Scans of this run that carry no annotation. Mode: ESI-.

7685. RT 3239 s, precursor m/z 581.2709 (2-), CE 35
Mass;I (%)
1117.5977;100.0
477.3480;89.7
537.3084;50.0
429.4073;33.5
500.2443;33.2
289.1993;25.0
563.3949;24.7
955.5195;24.5
535.2863;24.5
559.4202;24.4
549.4992;22.4
483.3245;22.0
361.2040;19.7
431.7427;19.2
307.3040;18.5
561.4570;18.0
254.8480;16.8
458.9265;16.5

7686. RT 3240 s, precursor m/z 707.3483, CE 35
Mass;I (%)
531.4435;100.0
689.4232;70.0
495.4659;27.0
457.3835;21.4
633.5109;13.2
671.4990;9.7

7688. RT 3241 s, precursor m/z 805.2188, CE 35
Mass;I (%)
761.2776;100.0
760.3992;9.5

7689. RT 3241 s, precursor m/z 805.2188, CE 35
Mass;I (%)
761.2503;100.0
762.2803;45.0

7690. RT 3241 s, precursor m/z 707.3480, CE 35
Mass;I (%)
531.4114;100.0
689.4317;74.6
495.3730;31.3
457.4470;20.1
633.5007;12.4
671.4996;9.7

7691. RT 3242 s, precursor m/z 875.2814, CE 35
Mass;I (%)
517.2418;100.0
599.1168;18.5
373.2307;18.3
745.3630;10.6
857.3495;10.5
830.3735;8.2
309.0999;8.1
831.4461;6.2
339.2259;5.9
325.2000;4.3
358.2830;4.0
275.1734;3.7
341.1315;3.5
415.3508;3.3
502.2851;3.3
327.2575;3.2
843.7112;3.1
856.2788;3.0

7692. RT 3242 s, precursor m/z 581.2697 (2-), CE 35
Mass;I (%)
537.3010;100.0
262.9663;66.8
535.2748;44.9
451.3591;44.1
495.1844;42.8
551.0757;42.0
485.1313;39.9
387.3339;35.4
219.3185;35.1
519.5068;33.0
546.2451;32.9
563.6506;32.7
1117.8929;31.3
541.4385;29.5
435.4419;24.8
545.4584;24.7
286.4948;24.2
395.5608;24.1

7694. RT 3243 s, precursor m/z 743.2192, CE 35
Mass;I (%)
545.2302;100.0
699.2798;69.9
563.2159;11.2
269.1050;6.7
725.2973;2.2

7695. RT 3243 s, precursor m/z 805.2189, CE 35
Mass;I (%)
761.2983;100.0
762.3350;37.4
543.5076;2.4

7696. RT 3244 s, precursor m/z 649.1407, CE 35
Mass;I (%)
605.3303;100.0
473.2657;14.0
631.4392;12.1
589.2574;7.7
487.2834;7.5
603.7382;5.3
606.4063;4.3
607.4362;3.8
517.5186;2.6
602.7928;2.3
479.3016;2.3
257.1601;2.0
355.1000;2.0

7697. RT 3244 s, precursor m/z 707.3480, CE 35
Mass;I (%)
531.4011;100.0
689.4781;72.2
495.4071;38.5
457.4529;21.2
633.4525;11.5
671.3807;9.6
645.5184;3.2
513.3216;2.5

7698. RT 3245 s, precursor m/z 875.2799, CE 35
Mass;I (%)
517.2267;100.0
599.3285;21.0
373.2013;16.5
830.4315;15.1
745.4036;12.9
831.4621;10.7
857.3693;10.5
856.3898;7.2
744.4631;5.1
309.2715;5.1
565.3887;5.0
502.2449;4.9
567.3320;4.8
325.1849;4.8
358.2215;4.4
327.3244;4.1
598.4142;4.0
275.0877;4.0

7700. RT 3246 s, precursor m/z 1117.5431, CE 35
Mass;I (%)
955.5419;100.0
523.4875;13.6
937.4891;5.8
595.4222;3.5
1099.5623;2.9

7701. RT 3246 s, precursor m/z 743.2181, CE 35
Mass;I (%)
545.2274;100.0
699.2610;60.6
563.2535;10.0
269.0549;6.0

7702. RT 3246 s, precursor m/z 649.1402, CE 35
Mass;I (%)
605.3152;100.0
631.3575;5.2
473.3712;3.5
589.4985;2.6
603.9282;2.4
606.2988;2.1
313.1510;2.0

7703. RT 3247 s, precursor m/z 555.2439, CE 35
Mass;I (%)
537.3931;100.0
495.3618;44.2
437.3689;15.4
175.0342;13.8
379.3254;13.0
493.2754;11.2
511.3721;9.1
525.3489;8.0
528.6396;7.6
475.3474;6.0
161.1243;3.9
508.3875;3.7
481.0525;3.3
479.1147;3.2
337.0900;2.8
321.0576;2.8
393.4002;2.6
509.4499;2.5

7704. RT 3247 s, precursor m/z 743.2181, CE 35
Mass;I (%)
546.2748;100.0
545.2831;82.5
700.3498;76.6
699.3161;35.9
564.3273;11.6
563.2646;10.0
269.0956;8.3
726.2461;2.9

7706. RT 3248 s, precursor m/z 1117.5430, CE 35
Mass;I (%)
955.5642;100.0
523.4779;11.6
937.5811;6.6
1099.5380;2.9
595.4226;2.3

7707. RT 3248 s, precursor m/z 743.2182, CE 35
Mass;I (%)
545.2476;100.0
699.2527;60.7
563.2983;13.0
269.1286;6.0

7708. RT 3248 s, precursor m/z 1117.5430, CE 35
Mass;I (%)
955.5581;100.0
956.6010;22.8
523.4949;11.1
937.5269;5.6
595.3912;2.6
1099.5125;2.5

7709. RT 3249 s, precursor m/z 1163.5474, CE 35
Mass;I (%)
683.3185;100.0
1042.6682;44.2
939.5031;42.1
1143.7722;41.7
552.3602;37.8
735.6679;36.2
581.4089;27.7
1145.7059;26.1
1064.5808;20.5
338.0661;20.1
1013.1852;19.7
1068.4419;16.8
1001.8474;16.5
569.6694;11.2

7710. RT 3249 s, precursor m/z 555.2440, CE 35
Mass;I (%)
537.3973;100.0
495.2958;66.0
437.3832;34.4
525.4543;13.1
519.4217;13.0
493.0864;12.4
511.5137;11.9
510.8223;10.9
379.2260;8.6
175.0988;8.2
337.3830;6.7
350.4100;5.6
509.4119;5.4
475.3945;5.0
307.3140;4.1
313.3444;3.7
323.3383;2.5
490.3149;2.3

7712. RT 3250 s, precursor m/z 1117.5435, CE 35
Mass;I (%)
955.5571;100.0
523.5343;13.4
937.5227;7.5
595.3533;3.5
1099.6639;2.6
893.5135;2.1

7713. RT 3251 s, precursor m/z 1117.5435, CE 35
Mass;I (%)
955.5861;100.0
956.5868;56.0
523.4990;13.8
524.5664;5.5
937.5239;5.3
1099.5698;3.1
595.3059;2.8
938.6224;2.7
893.6440;2.1
757.3776;2.1

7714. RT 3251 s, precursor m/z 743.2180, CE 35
Mass;I (%)
546.2292;100.0
700.3128;73.0
545.2546;63.0
699.3788;26.9
564.2298;13.3
563.1978;8.4
269.0540;5.1
270.1722;2.7

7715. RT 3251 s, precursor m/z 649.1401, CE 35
Mass;I (%)
605.3729;100.0

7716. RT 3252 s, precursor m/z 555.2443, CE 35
Mass;I (%)
537.4066;100.0
495.4061;41.2
493.2982;18.7
511.2906;14.9
525.4079;14.2
379.2184;11.3
480.6843;11.1
437.3568;8.8
174.8847;8.7
431.0358;5.9
404.8818;5.4
160.9980;4.9
469.2504;4.8
421.3273;4.2
509.4393;4.1
536.7664;3.5
475.3273;3.4
419.6538;3.4

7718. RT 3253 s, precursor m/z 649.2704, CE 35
Mass;I (%)
605.3638;100.0

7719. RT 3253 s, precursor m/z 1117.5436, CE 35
Mass;I (%)
955.5802;100.0
956.5614;84.9
523.4584;13.6
938.5552;7.2
524.5473;6.9
937.5480;5.7
595.3112;2.9
1099.6509;2.7
893.5659;2.0

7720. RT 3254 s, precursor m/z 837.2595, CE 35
Mass;I (%)
525.2543;100.0
311.1260;34.5
687.3746;16.1
511.3239;13.6
807.2220;12.7
655.2466;4.4
818.3641;4.3
495.2139;3.4
669.3752;3.3
639.1285;2.1

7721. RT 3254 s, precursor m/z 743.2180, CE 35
Mass;I (%)
546.2609;100.0
700.3806;77.6
545.2538;46.2
699.4577;12.9
564.3174;11.1
563.2835;5.5
269.1165;4.2
270.1844;4.2

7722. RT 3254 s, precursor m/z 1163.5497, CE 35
Mass;I (%)
1132.2997;100.0
905.3452;67.9
683.1937;61.1
980.5629;52.9
931.5775;51.6
965.4886;46.0
1145.4854;45.9
433.0247;44.7
585.7142;34.7
597.4535;31.6
500.3502;28.7
981.9136;27.1
1001.6680;22.9
430.0759;20.8
1095.7549;19.0
1041.9999;14.5
853.2228;12.7
1057.7061;12.4

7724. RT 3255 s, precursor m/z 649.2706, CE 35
Mass;I (%)
605.3611;100.0

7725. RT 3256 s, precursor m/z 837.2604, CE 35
Mass;I (%)
525.2925;100.0
311.1046;27.3
687.2357;22.6
511.2464;14.4
807.2685;10.8
669.2118;6.9
495.2634;4.6
655.4357;3.6
818.3375;2.3

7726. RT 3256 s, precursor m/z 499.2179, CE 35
Mass;I (%)
455.2954;100.0
329.3376;5.8
439.3442;3.4
453.5021;3.4
481.0142;3.1
475.9569;3.0
351.1987;2.5
465.4193;2.4
395.3601;2.1
327.2123;2.1

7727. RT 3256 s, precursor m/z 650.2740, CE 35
Mass;I (%)
606.4354;100.0
605.4568;15.4

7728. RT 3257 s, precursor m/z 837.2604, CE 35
Mass;I (%)
525.2604;100.0
311.1187;44.0
526.4093;26.8
687.3033;19.7
511.2746;17.9
807.2269;10.7
688.4052;8.2
495.3292;6.3
512.2725;5.2
312.1794;4.7
669.3280;3.9
639.4187;3.0
496.3295;2.8
655.5648;2.3
808.4230;2.2
656.3823;2.2
819.1049;2.1

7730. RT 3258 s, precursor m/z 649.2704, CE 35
Mass;I (%)
605.4034;100.0

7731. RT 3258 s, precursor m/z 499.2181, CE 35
Mass;I (%)
455.3132;100.0
453.0438;8.1
464.2052;5.5
330.3921;4.6
413.2437;4.4
411.3867;4.4
481.1251;4.1
439.2625;3.6
437.2623;3.0
463.0807;2.5
476.2145;2.0
480.3742;2.0

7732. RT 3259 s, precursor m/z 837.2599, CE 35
Mass;I (%)
525.2800;100.0
311.0889;38.3
511.2548;21.0
687.3008;18.3
807.3742;10.2
495.0974;7.9
655.3358;5.7
818.3066;5.0
669.4208;4.0
639.3527;3.5
793.1335;2.7
819.3172;2.5
463.2655;2.4
327.2781;2.1
703.2339;2.0

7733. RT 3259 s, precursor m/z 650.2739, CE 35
Mass;I (%)
606.3788;100.0
605.3262;8.3

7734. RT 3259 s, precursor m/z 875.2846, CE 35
Mass;I (%)
517.2228;100.0
599.0535;28.7
373.1494;22.4
831.2681;17.7
745.3177;16.5
857.2931;12.8
309.0932;11.3
307.1335;8.4
358.2289;7.5
327.1474;7.0
341.2558;6.4
565.2348;5.7
256.9313;4.1
701.3317;3.9
567.2347;3.8
325.0753;3.7
856.4288;3.7
744.3227;3.3

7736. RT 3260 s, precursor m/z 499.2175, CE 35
Mass;I (%)
455.4043;100.0
481.2983;10.3
413.1179;7.5
330.3413;5.1
411.3429;5.1
337.1622;4.6
329.2145;3.8
463.2996;3.7
380.4372;3.7
439.3795;3.2
453.3083;3.0
391.3712;2.5
299.0143;2.4
331.3896;2.2

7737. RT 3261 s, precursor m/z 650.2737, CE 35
Mass;I (%)
606.5600;100.0
605.8920;36.5
604.2606;2.3
495.7935;2.3

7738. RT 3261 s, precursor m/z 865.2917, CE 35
Mass;I (%)
553.3159;100.0
505.2990;49.5
311.1646;41.3
357.3076;31.1
535.2715;25.0
507.3331;24.6
517.3124;15.6
493.2216;12.5
411.3173;12.2
343.0992;7.1
846.9873;5.0
355.2117;4.6
818.9518;3.3
405.1301;3.2
503.1476;2.6
723.2723;2.5
297.2660;2.5
835.2471;2.4

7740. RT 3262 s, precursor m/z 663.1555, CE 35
Mass;I (%)
619.1674;100.0
617.0461;40.9
618.3702;23.8
645.3907;17.3
654.5102;12.7
646.1428;12.6
541.1717;12.3
575.7870;10.9
587.5004;9.2
427.1856;7.3
567.4262;6.7
588.8245;6.6
513.5953;6.5
494.9589;6.2
399.6527;6.2
634.3871;5.8
578.5101;5.6
583.3391;5.6

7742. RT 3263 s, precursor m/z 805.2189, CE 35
Mass;I (%)
761.2750;100.0
786.7394;4.7
773.3381;4.7
787.4760;4.5
629.4224;4.2
737.5698;4.2
772.2332;3.8
759.2031;3.7
760.1683;3.5
743.7064;3.1
563.1725;2.9
785.8939;2.7
725.3140;2.6
510.2068;2.4
309.0589;2.2
719.6223;2.1
526.4045;2.1
778.1894;2.0

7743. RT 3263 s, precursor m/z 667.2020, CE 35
Mass;I (%)
637.3535;100.0
311.1077;80.7
337.1537;76.6
649.2149;47.0
325.1735;33.4
355.1748;32.6
323.0752;26.7
457.2005;19.9
645.7556;14.8
517.2681;12.3
322.1100;11.8
307.0854;9.7
417.2800;7.5
292.0822;7.3
545.1791;6.7
639.1503;6.6
296.1131;6.3
218.9978;6.2

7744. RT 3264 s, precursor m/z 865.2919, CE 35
Mass;I (%)
553.2624;100.0
311.1974;66.2
505.2341;57.1
535.2244;40.9
357.2393;33.3
507.2002;24.5
411.3327;23.2
517.3508;21.5
703.3333;7.5
493.2388;7.4
539.3274;6.2
847.1096;5.7
343.2342;5.5
821.2383;4.7
355.1663;3.9
817.2856;3.9
723.2160;3.5
431.4267;3.4

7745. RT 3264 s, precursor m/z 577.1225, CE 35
Mass;I (%)
373.0941;100.0
203.0489;2.2

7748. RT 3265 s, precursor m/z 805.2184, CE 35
Mass;I (%)
761.2996;100.0
787.5102;7.4
595.3704;5.4
788.2896;4.8
510.2934;4.8
766.6346;4.2
786.3317;3.3
438.4443;3.2
773.1529;3.0
719.2628;3.0
609.4207;2.7
768.7328;2.7
628.9716;2.7
683.5410;2.5
543.0567;2.4
379.1705;2.4
492.4556;2.2
759.1005;2.1

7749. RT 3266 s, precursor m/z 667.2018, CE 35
Mass;I (%)
637.2614;100.0
311.2188;77.7
337.2144;66.9
649.3379;54.3
355.1932;38.7
323.1509;28.1
325.1293;26.2
517.2875;13.9
322.1640;12.4
457.3287;12.0
219.0122;11.8
307.1768;9.9
292.0657;9.7
341.2260;8.0
645.6639;6.5
308.2718;5.6
310.0644;5.1
296.0497;5.0

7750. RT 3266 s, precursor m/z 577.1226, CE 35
Mass;I (%)
373.1011;100.0
203.1297;2.1

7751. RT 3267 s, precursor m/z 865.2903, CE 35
Mass;I (%)
553.3639;100.0
505.2529;73.0
311.1741;60.1
535.1946;59.7
357.1857;42.2
411.2361;31.0
507.2211;27.8
517.2867;16.5
343.1595;7.0
506.3048;6.8
503.8026;6.1
820.8156;6.0
355.2171;6.0
493.1902;5.6
539.0432;4.8
833.3107;4.8
817.3073;4.5
715.4541;4.3

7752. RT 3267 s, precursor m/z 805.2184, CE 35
Mass;I (%)
762.3693;100.0
761.6248;49.8
787.1865;46.7
629.6589;34.6
760.6758;24.7
715.9807;20.2
769.9109;17.9
743.5490;17.2
758.5117;16.4
744.5641;13.7
335.4142;11.4
675.2631;10.7
782.5685;10.2
773.9067;9.2
630.5314;9.0
702.6185;8.6
686.6263;8.6
447.1551;8.4

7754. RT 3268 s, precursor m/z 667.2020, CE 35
Mass;I (%)
637.2625;100.0
337.2103;83.2
311.1339;75.0
649.2787;54.7
355.2153;35.4
323.1464;27.5
325.2249;22.1
517.3154;21.8
322.1232;16.3
341.2347;11.4
219.1004;11.0
307.1947;10.5
639.4042;7.7
327.2840;6.5
292.2134;6.4
296.2335;6.4
645.8176;5.6
457.2291;5.2

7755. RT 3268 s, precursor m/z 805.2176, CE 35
Mass;I (%)
761.2486;100.0
760.5425;15.3
629.1324;5.7
674.4490;5.5
786.2713;4.3
684.2919;3.6
256.9038;3.5
765.5074;3.4
733.6596;2.8
510.2145;2.7
787.0753;2.6
457.1821;2.6
582.4783;2.4
662.4850;2.3
635.2966;2.1
658.7192;2.1

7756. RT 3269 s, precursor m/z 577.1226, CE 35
Mass;I (%)
373.1375;100.0

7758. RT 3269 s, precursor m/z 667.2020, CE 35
Mass;I (%)
311.1285;100.0
638.3549;92.5
337.2172;90.1
637.4909;62.6
650.3401;51.1
338.2640;48.6
355.2408;43.2
649.2944;42.2
323.2850;35.4
312.1844;34.6
517.2177;20.7
356.2819;19.2
518.3869;17.6
325.2365;17.1
322.1812;13.5
219.0467;12.4
327.2599;11.0
326.1297;9.2

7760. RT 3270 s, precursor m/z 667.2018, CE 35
Mass;I (%)
311.1648;100.0
638.2830;98.9
337.2205;71.2
650.3453;70.6
355.2536;51.9
637.2418;50.4
338.2645;43.5
312.0897;43.0
649.3507;41.0
323.1897;40.9
325.2347;35.8
218.9853;22.4
308.1923;18.4
356.2134;18.3
322.1216;15.4
518.4301;14.9
296.1683;14.5
307.1743;13.9

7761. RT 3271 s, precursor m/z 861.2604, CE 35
Mass;I (%)
503.2632;100.0
443.1418;36.7
359.1661;22.9
829.3372;9.7
843.3306;9.4
383.1927;9.0
283.1612;6.6
517.1915;6.5
327.2315;6.5
401.3976;5.4
339.2798;4.9
373.2040;4.1
471.1815;3.5
551.3698;2.9
344.1159;2.8
309.1005;2.7
817.3601;2.7
313.1084;2.7

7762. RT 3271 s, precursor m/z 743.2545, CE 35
Mass;I (%)
545.1921;100.0
699.3089;39.5
725.2307;39.1
567.3182;38.7
563.3311;29.5
707.2402;27.6
269.1429;20.4
275.1464;7.8
625.3674;7.1
695.3925;6.1
309.2680;6.0
683.4738;5.0
643.3814;4.0
257.0039;3.5
681.3513;3.4
713.3147;3.0
425.3071;2.1
689.3834;2.0

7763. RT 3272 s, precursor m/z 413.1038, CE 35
Mass;I (%)
162.9997;100.0
368.9711;26.9
209.0961;25.2
395.3073;7.2
194.1343;6.1
366.9782;5.9
335.3542;5.0
233.0850;4.3
371.0232;4.1
355.2286;3.9
178.9378;3.8
356.9949;3.6
365.3658;3.2
352.3881;3.1
226.8768;2.7
376.9140;2.6
136.9948;2.3
292.9743;2.3

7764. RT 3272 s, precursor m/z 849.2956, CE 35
Mass;I (%)
311.1564;100.0
519.3112;69.2
831.4484;64.7
477.3060;28.6
505.3614;21.8
489.2558;20.1
819.2440;15.7
789.1414;13.9
801.1678;10.8
805.2320;8.7
463.1779;8.0
669.5464;6.8
493.5718;6.1
506.4948;5.5
474.2798;5.2
443.3458;5.1
817.4675;5.1
509.3810;5.1

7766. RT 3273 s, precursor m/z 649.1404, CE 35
Mass;I (%)
605.4345;100.0
473.4131;7.0
589.0874;5.4
604.5960;4.6
631.3916;3.8
487.6774;3.6
634.3943;3.3
567.5923;2.9
587.3088;2.0

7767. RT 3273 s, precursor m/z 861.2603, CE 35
Mass;I (%)
503.2856;100.0
443.2504;47.3
359.1691;26.8
829.2930;11.0
383.2650;10.8
401.2377;9.3
339.2160;7.7
517.2131;7.6
327.2387;7.5
325.1674;6.4
843.3790;6.2
283.1017;4.3
309.3152;4.2
457.2942;3.1
551.4892;3.1
311.0956;3.1
315.2725;3.0
344.1849;2.8

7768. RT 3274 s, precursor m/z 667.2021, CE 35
Mass;I (%)
337.1570;100.0
311.1591;91.8
638.2589;91.7
637.2679;86.0
649.2974;55.9
338.1451;55.1
355.1933;48.5
323.2363;47.8
650.3288;45.0
312.1701;28.4
325.2272;26.6
341.2755;24.6
518.3983;20.8
356.2175;19.7
324.2122;17.9
517.3141;17.6
308.1196;15.4
219.1709;14.8

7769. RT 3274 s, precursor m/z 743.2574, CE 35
Mass;I (%)
545.3372;100.0
567.1976;62.9
707.3021;49.8
699.3229;38.2
725.4050;35.9
563.2936;23.4
275.0922;18.2
269.2058;12.1
695.4203;11.3
724.7953;9.9
625.3608;7.8
683.3729;7.6
309.0773;7.1
257.1347;7.0
681.2787;4.5
473.3713;4.5
643.3320;2.9
549.2708;2.6

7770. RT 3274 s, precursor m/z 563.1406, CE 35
Mass;I (%)
269.1368;100.0
431.2855;21.5
311.2299;3.3
443.2186;2.9
519.4797;2.7

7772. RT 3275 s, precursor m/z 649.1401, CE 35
Mass;I (%)
605.3217;100.0
473.2792;9.3
631.2428;6.0
602.7714;5.5
485.4562;3.8
453.4662;3.5
588.3444;3.2
370.1863;3.2
589.1898;3.0
292.2353;3.0
313.0111;3.0
375.4236;2.7
456.9805;2.6
399.7707;2.6
323.3630;2.3
457.7355;2.3
399.0460;2.1
573.6222;2.1

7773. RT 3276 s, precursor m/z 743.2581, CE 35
Mass;I (%)
545.2908;100.0
567.2873;75.7
725.3394;65.3
707.2447;45.5
699.3188;44.5
563.2817;43.3
275.0721;18.2
269.1377;17.1
643.3633;12.8
695.2629;12.0
683.2205;11.0
309.2408;10.4
625.3837;9.9
257.0745;8.7
681.3848;5.6
473.2747;3.9
431.1368;3.6
291.1888;3.5

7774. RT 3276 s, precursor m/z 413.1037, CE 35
Mass;I (%)
162.8818;100.0
369.0446;34.0
208.9937;15.5
394.9976;10.9
367.1147;6.6
353.1407;6.2
393.1682;6.0
341.2230;4.4
407.3338;3.8
133.1512;2.8
325.3298;2.7
194.1281;2.7
283.1898;2.5
268.1555;2.2
384.3045;2.1
295.0834;2.1
206.9353;2.0

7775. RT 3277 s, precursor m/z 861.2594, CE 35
Mass;I (%)
503.3073;100.0
443.1894;34.9
359.1914;27.5
829.2169;12.4
383.2475;10.0
517.2659;9.6
327.2517;8.8
401.1998;7.8
315.0461;6.0
339.2526;5.2
471.2438;5.0
843.3193;4.9
817.3521;3.7
373.2412;3.3
283.0738;3.1
309.2855;2.8
310.3597;2.8
551.4152;2.4

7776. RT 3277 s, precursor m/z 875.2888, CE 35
Mass;I (%)
599.1970;100.0
745.2739;74.3
857.2540;62.7
275.1109;35.7
567.3193;31.5
746.2789;29.1
858.2668;26.7
291.2446;25.0
600.2650;22.8
517.1973;20.1
307.2060;19.7
309.1883;12.7
831.3042;12.2
256.7947;10.6
565.2574;10.2
566.2285;9.7
469.1682;8.9
581.2256;8.5

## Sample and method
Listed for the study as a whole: Petroselinum crispum, blank sample
Mass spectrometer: LTQ-FT (Thermo Fisher Scientific)
Run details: tissue: root; organism: Petroselinum crispum; treatment: cultivation shelf grown, 15N labeled
Dataset: LC-MS analysis of parsley
Repository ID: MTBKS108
